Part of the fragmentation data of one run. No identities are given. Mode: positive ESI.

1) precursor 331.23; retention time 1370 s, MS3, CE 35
Big peaks (> 50 %): [182.057]
Mid-size peaks (10–50 %): [154.085	200.142]
Small peaks (≤ 10 %): [313.208	294.749	228.469]

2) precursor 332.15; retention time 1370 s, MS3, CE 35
Big peaks (> 50 %): [150.004]
Mid-size peaks (10–50 %): [133.091]
Small peaks (≤ 10 %): [104.001	314.261	183.142	155.112]

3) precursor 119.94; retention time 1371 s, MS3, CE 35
Big peaks (> 50 %): [92.861	103.032]

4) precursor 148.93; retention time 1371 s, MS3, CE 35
Big peaks (> 50 %): [131.001]

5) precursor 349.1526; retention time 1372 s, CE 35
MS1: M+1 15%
Big peaks (> 50 %): [331.210	332.157]
Mid-size peaks (10–50 %): [149.951]
Small peaks (≤ 10 %): [314.113	199.959	220.024]

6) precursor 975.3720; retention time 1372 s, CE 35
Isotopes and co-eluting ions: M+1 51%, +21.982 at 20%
Big peaks (> 50 %): [958.184	683.312]
Mid-size peaks (10–50 %): [908.042]

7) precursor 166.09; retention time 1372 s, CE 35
Big peaks (> 50 %): [119.945]
Small peaks (≤ 10 %): [149.009	148.034]

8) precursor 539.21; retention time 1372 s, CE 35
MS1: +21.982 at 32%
Big peaks (> 50 %): [521.167]
Mid-size peaks (10–50 %): [318.214	371.172]
Small peaks (≤ 10 %): [204.073	408.033	378.440	405.202	271.237	354.243	335.803	398.399	385.329	413.247	186.186	448.900	312.137	329.858	350.246	453.247]

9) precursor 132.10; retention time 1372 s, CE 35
Big peaks (> 50 %): [85.913]

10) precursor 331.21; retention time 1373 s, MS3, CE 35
Big peaks (> 50 %): [182.038]
Mid-size peaks (10–50 %): [153.992]
Small peaks (≤ 10 %): [200.084	313.141]

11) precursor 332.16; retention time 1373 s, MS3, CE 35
Big peaks (> 50 %): [149.998]
Mid-size peaks (10–50 %): [314.063	132.800]
Small peaks (≤ 10 %): [221.335	141.821	103.784	247.654]

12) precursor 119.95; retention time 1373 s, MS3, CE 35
Big peaks (> 50 %): [103.166	92.923]

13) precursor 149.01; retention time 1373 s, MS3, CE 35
Big peaks (> 50 %): [130.993]

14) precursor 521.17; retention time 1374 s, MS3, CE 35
Big peaks (> 50 %): [204.244	413.272	318.276]
Mid-size peaks (10–50 %): [372.263	414.304	371.107	353.445	294.231	210.190]
Small peaks (≤ 10 %): [169.057]

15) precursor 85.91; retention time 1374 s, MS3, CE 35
Big peaks (> 50 %): [68.870]

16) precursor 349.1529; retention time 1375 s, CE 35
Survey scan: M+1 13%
Big peaks (> 50 %): [331.268	332.212]
Mid-size peaks (10–50 %): [150.088]
Small peaks (≤ 10 %): [200.096	314.163	132.998]

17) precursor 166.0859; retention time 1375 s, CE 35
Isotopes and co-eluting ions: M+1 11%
Big peaks (> 50 %): [119.953]
Small peaks (≤ 10 %): [148.908	147.777]

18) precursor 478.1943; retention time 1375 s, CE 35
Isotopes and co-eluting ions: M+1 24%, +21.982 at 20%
Big peaks (> 50 %): [460.308]
Mid-size peaks (10–50 %): [331.186	279.162	314.034	461.126]
Small peaks (≤ 10 %): [443.197	200.095	148.089	183.083	260.938	441.264	350.213	408.289	351.132]

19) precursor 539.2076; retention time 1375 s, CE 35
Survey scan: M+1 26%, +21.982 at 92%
Big peaks (> 50 %): [521.129]
Mid-size peaks (10–50 %): [318.215]
Small peaks (≤ 10 %): [430.873	336.160	203.837	168.168	521.778	457.661	349.230	467.460	210.044	466.235	228.154	337.362	373.965	413.440	275.174	251.134]

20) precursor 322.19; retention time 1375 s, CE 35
Big peaks (> 50 %): [305.206]
Mid-size peaks (10–50 %): [304.161	175.091	157.024	190.040	287.165	263.012	262.227]
Small peaks (≤ 10 %): [157.986	140.096	288.361	217.226	298.872	259.055	278.905	261.091]

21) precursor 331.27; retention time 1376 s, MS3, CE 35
Big peaks (> 50 %): [182.080]
Mid-size peaks (10–50 %): [154.050]
Small peaks (≤ 10 %): [200.069	313.217	314.252]

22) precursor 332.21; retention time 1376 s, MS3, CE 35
Big peaks (> 50 %): [150.037]
Mid-size peaks (10–50 %): [314.057]
Small peaks (≤ 10 %): [132.961	104.006	183.148	314.724	285.897]

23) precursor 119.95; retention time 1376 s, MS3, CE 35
Big peaks (> 50 %): [103.199	93.049]

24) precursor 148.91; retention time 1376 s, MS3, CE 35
Big peaks (> 50 %): [130.986]

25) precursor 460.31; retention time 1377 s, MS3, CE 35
Big peaks (> 50 %): [182.051]
Mid-size peaks (10–50 %): [313.069	442.409	154.110	331.240]
Small peaks (≤ 10 %): [279.312	202.597	443.678]

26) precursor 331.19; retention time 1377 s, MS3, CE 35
Big peaks (> 50 %): [314.053	267.570]
Mid-size peaks (10–50 %): [182.865	296.251	303.172]
Small peaks (≤ 10 %): [239.149	200.062	172.171	166.210	313.196]

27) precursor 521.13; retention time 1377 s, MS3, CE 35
Big peaks (> 50 %): [318.139]
Mid-size peaks (10–50 %): [210.204	204.078	371.256	294.213	413.275	186.155	167.840	354.140	311.900]
Small peaks (≤ 10 %): [372.176	353.151	454.442	336.034	271.449	293.291	430.922	502.453	475.334]

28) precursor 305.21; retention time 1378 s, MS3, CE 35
Big peaks (> 50 %): [262.240	288.286]
Mid-size peaks (10–50 %): [190.198	158.126]
Small peaks (≤ 10 %): [259.307	246.290	140.041	114.976	242.255	216.186	263.361]

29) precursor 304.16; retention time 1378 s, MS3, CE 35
Big peaks (> 50 %): [287.168	245.144]
Mid-size peaks (10–50 %): [262.289	244.148	288.099]
Small peaks (≤ 10 %): [242.139	243.173	259.168	276.223	204.050	158.022	115.121	128.997	112.013]

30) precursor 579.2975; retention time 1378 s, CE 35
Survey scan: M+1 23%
Big peaks (> 50 %): [543.396	561.364	417.347	459.439]
Mid-size peaks (10–50 %): [466.317	448.371	356.140	484.079	400.258	436.448	508.438	441.368]
Small peaks (≤ 10 %): [489.588	544.296	570.030	225.110	562.402	526.356	304.110	525.539	430.254	490.288	338.270	398.268	353.362	502.493	319.187	241.148]

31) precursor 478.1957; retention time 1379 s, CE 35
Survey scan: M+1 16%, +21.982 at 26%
Big peaks (> 50 %): [460.290]
Mid-size peaks (10–50 %): [279.084	331.333	461.261]
Small peaks (≤ 10 %): [200.065	443.021	314.235	148.070	403.314	261.028	442.034]

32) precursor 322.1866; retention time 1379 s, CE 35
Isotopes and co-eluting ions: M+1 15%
Big peaks (> 50 %): [305.237]
Mid-size peaks (10–50 %): [175.112	304.225	263.236	287.302]
Small peaks (≤ 10 %): [158.061	190.041	157.082	262.170	313.970	139.933	313.314	245.081	231.134	120.025	288.173]

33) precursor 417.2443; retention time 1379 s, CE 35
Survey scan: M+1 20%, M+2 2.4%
Big peaks (> 50 %): [401.309	304.232	400.283	305.203	287.261]
Mid-size peaks (10–50 %): [286.212	288.346	399.302	156.935]
Small peaks (≤ 10 %): [227.238	269.214	241.062	270.266	242.249	243.130	382.229	359.209	175.166	228.197	358.356	140.008	176.048	262.264	388.331	204.120	158.066	305.923	383.432]

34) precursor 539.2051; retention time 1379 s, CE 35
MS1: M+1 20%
Big peaks (> 50 %): [521.253]
Mid-size peaks (10–50 %): [520.595	318.047]
Small peaks (≤ 10 %): [431.060	335.974	204.006	210.246	532.377	371.938	271.044	228.252	371.051	503.226	272.178	465.528	477.466	405.306]

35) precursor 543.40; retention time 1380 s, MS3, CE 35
Big peaks (> 50 %): [356.245	525.436]
Mid-size peaks (10–50 %): [338.212	398.280	225.243	239.076	439.500	395.328	466.329	207.050]
Small peaks (≤ 10 %): [282.768	417.476	495.347	427.570	436.280	243.070	197.132	431.429	526.437	489.605	412.357	385.217	255.282]

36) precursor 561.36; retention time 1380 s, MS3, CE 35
Big peaks (> 50 %): [543.339]
Mid-size peaks (10–50 %): [544.398	430.456	525.464	225.108	197.284	466.892	429.275	448.408	343.212	178.913	436.325	301.271]
Small peaks (≤ 10 %): [417.380	317.305	355.778	398.181	490.026]

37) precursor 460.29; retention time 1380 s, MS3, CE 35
Big peaks (> 50 %): [313.198	182.117]
Mid-size peaks (10–50 %): [442.274	414.160]
Small peaks (≤ 10 %): [331.368	153.804	285.208	243.342	313.994	154.453	296.205	278.992]

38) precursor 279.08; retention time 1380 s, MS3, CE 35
Big peaks (> 50 %): [148.136]
Mid-size peaks (10–50 %): [130.186	262.224	194.450]

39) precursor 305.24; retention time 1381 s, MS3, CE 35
Big peaks (> 50 %): [262.204	288.237]
Mid-size peaks (10–50 %): [190.204	259.103	158.041	244.319]
Small peaks (≤ 10 %): [112.003	216.157	286.986	200.926	242.081	238.939	139.830]

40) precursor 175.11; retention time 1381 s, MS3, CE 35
Big peaks (> 50 %): [157.085	158.165]
Mid-size peaks (10–50 %): [115.892	59.905]
Small peaks (≤ 10 %): [70.076	130.036	139.937	113.844]

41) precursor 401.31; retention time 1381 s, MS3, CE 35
Big peaks (> 50 %): [288.320	287.272	270.201]
Mid-size peaks (10–50 %): [242.207	240.967	242.872	269.070]
Small peaks (≤ 10 %): [384.522	253.340	271.264	219.133	366.268	383.429	357.789]

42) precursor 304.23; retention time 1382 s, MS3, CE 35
Big peaks (> 50 %): [287.286]
Mid-size peaks (10–50 %): [286.457	244.896	175.180	269.404]
Small peaks (≤ 10 %): [268.481	288.445]

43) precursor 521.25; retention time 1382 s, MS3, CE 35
Big peaks (> 50 %): [317.959	431.141	251.512]
Mid-size peaks (10–50 %): [493.805	395.117	312.293	210.167	227.944	168.073	371.359	413.161]
Small peaks (≤ 10 %): [354.268	269.777	242.883]

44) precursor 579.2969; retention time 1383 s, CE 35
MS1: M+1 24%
Big peaks (> 50 %): [543.488	561.436	459.335	417.360]
Mid-size peaks (10–50 %): [466.353	356.208	436.445	448.303	484.375]
Small peaks (≤ 10 %): [525.405	398.389	400.351	544.508	526.457	562.611	225.150	319.241	490.304	441.338	433.398	424.496	508.352	325.216	368.347	430.468	301.287	338.219	413.298]

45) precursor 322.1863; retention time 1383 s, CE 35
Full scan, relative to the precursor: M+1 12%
Big peaks (> 50 %): [305.201]
Mid-size peaks (10–50 %): [304.377	175.081	263.161	190.089	287.267]
Small peaks (≤ 10 %): [262.126	157.026	158.078	288.274	140.054	245.185	217.152	300.804	167.913	276.168]

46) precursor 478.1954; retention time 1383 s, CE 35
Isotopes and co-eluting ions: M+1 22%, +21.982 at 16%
Big peaks (> 50 %): [460.281]
Mid-size peaks (10–50 %): [279.164	331.211	461.321]
Small peaks (≤ 10 %): [314.310	443.168	147.951	313.699	200.119	442.337	303.019	261.176	403.287	183.138	216.184	440.007	332.165]

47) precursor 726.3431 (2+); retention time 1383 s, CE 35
Big peaks (> 50 %): [615.849	1045.498	1230.646]
Mid-size peaks (10–50 %): [523.402	577.460	1248.652	708.935	624.704]
Small peaks (≤ 10 %): [526.495	696.146	1194.676	1213.313	598.079	606.904	661.909	1231.474	902.799	903.581	1151.303	531.468	204.051	431.582	869.282	607.513	700.440	625.396	717.814	617.751]

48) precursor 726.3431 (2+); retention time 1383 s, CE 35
Big peaks (> 50 %): [615.857]
Mid-size peaks (10–50 %): [1045.646	616.505	1230.332	606.550	717.514	1231.894	624.849	577.541	546.976]
Small peaks (≤ 10 %): [1231.023	708.888	1332.815	1248.651	607.811	656.617	903.753	688.798	523.434	1046.519	1074.955	590.034	563.433	617.149	886.400	597.747	506.403	701.176]

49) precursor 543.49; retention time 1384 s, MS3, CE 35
Big peaks (> 50 %): [356.177	526.388]
Mid-size peaks (10–50 %): [525.318	398.475	224.958	412.077	338.232	417.277	397.820	495.499	197.203]
Small peaks (≤ 10 %): [340.222	466.324	239.393	489.522	178.947	356.841]

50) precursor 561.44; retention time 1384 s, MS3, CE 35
Big peaks (> 50 %): [543.389]
Mid-size peaks (10–50 %): [429.631	544.432	356.257	525.546	495.443	417.360	453.480	319.172	508.321	526.717	448.388]
Small peaks (≤ 10 %): [338.327	431.477	436.233	507.385	207.096	316.233	398.689	301.374	556.369	450.343	283.621]

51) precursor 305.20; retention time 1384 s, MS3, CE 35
Big peaks (> 50 %): [262.150]
Mid-size peaks (10–50 %): [288.237	259.204	158.000	190.076]
Small peaks (≤ 10 %): [244.961	244.106	140.054	260.285	287.271	217.226	242.135	216.143	114.777	112.228	246.083]

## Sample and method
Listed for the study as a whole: food metagenome, blank sample
Instrument: LTQ-FT (Thermo Fisher Scientific)
Sample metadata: organism: food metagenome; food: Cheese (Parmesan)
Dataset: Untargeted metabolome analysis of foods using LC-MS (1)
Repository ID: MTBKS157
